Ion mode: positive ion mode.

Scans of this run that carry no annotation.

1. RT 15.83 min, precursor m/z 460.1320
strong (>30%): 390.0850 418.1198 460.1257 305.9940 376.1031 292.9821 306.1158 442.1154
medium (5-30%): 334.0244 419.1228

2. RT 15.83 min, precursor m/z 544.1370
strong (>30%): 543.1335 544.1329

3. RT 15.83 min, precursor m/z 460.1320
strong (>30%): 418.1180 460.1334 419.1184 376.0724 292.9833
medium (5-30%): 442.1212 305.9893 278.9818 334.0275 97.0340

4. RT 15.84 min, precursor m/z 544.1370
strong (>30%): 543.1332 544.1328

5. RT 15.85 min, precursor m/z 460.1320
strong (>30%): 418.1169 460.1361 390.0900 376.1041 419.1235 292.9781
medium (5-30%): 376.0728 306.1171 364.1135 305.9983

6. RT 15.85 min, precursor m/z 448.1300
strong (>30%): 406.1179
medium (5-30%): 407.1169 266.9803 390.0838 305.9887 292.9858 306.9959 388.1068 224.9651 364.1038

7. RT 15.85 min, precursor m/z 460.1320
strong (>30%): 460.1377 418.1174 376.1075 390.0880
medium (5-30%): 305.9951 419.1246 278.9708 279.0088 291.9786 364.0998

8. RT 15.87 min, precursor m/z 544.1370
strong (>30%): 543.1332 544.1328
weak (<5%): 543.1975

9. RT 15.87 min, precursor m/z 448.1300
strong (>30%): 406.1177
medium (5-30%): 408.1178 407.1261 266.9811 390.0875 141.9828 348.0346 364.0946 305.9976 268.9756

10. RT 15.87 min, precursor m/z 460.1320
strong (>30%): 460.1305 418.1162 305.9900 390.0853 292.9797 364.1053
medium (5-30%): 376.1023 334.0205 418.1457 293.9825

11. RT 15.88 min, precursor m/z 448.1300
strong (>30%): 406.1172
medium (5-30%): 407.1191 390.0840 364.1020 389.0987 185.9761 306.9982 266.9840 388.1045 141.9809

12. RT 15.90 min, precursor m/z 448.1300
strong (>30%): 406.1184 407.1183
medium (5-30%): 390.0855 408.1281 418.1124 141.9816 264.9882 278.9874 291.9706 147.0723

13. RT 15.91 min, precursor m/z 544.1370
strong (>30%): 544.1336
weak (<5%): 487.4211

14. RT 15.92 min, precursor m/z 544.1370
strong (>30%): 544.1321
weak (<5%): 392.0944

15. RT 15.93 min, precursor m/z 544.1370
strong (>30%): 544.1332
weak (<5%): 258.2544 351.8486 430.2742

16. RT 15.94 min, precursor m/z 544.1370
strong (>30%): 544.1346
weak (<5%): 342.3297 376.0668 184.0406 238.9940 345.2723 83.0638 502.1022 107.0724

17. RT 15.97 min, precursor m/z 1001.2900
strong (>30%): 1001.2881
weak (<5%): 927.7339 928.7605 672.5059 965.7248 955.6714 317.2444 335.2241 269.0052 564.0837

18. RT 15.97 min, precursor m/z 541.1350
strong (>30%): 541.1342
weak (<5%): 384.8792

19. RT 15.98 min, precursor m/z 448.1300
strong (>30%): 406.1158
medium (5-30%): 407.1197 408.1183 364.1135 141.9826 388.1033 390.0881 266.9760 334.0212 306.9970

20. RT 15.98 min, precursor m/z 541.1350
strong (>30%): 541.1360
weak (<5%): 135.1254 371.2145

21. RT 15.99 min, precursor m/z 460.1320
strong (>30%): 460.1309 418.1205 376.1083 364.1095 390.0904
medium (5-30%): 419.1309 278.9784 306.1205 318.9991 169.9743

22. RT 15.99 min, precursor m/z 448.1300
strong (>30%): 406.1182
medium (5-30%): 407.1209 320.0023 364.1091 390.0828 388.1091 266.9788 408.1145 305.9953 248.9709

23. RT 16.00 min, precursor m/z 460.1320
strong (>30%): 460.1293 418.1170 376.1105 390.0865
medium (5-30%): 292.9756 364.1054 279.0008 306.1153 291.9685 305.9945

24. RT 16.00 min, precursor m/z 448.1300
strong (>30%): 406.1167
medium (5-30%): 407.1221 408.1140 364.1042 390.0940 292.9781 224.9670 266.9791 305.9951 320.0014

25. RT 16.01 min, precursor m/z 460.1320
strong (>30%): 460.1286 418.1159 376.1082 419.1199 364.1065
medium (5-30%): 319.0004 306.1092 390.0866 442.1153 305.9899

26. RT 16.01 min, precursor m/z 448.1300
strong (>30%): 406.1172
medium (5-30%): 141.9802 390.0838 407.1225 364.0984 408.1173 305.9927 388.1064 292.9742 165.9848

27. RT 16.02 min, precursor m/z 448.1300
strong (>30%): 406.1181
medium (5-30%): 390.0870 388.1091 266.9792 267.9758 292.9860 407.1170 305.9890 320.0089 306.9955

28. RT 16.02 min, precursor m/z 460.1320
strong (>30%): 418.1189 460.1279 376.1097 419.1214
medium (5-30%): 306.1178 247.0069 332.0021 442.1144 278.9821 206.9775

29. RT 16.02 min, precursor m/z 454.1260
strong (>30%): 406.1183 418.1185
medium (5-30%): 390.0891 364.1071 407.1216 419.1211 292.9826 408.1165 305.9902 420.1177

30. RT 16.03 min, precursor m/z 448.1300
strong (>30%): 406.1165
medium (5-30%): 407.1216 266.9821 390.0851 388.1053 320.0115 224.9591 141.9819 408.1091 292.9820
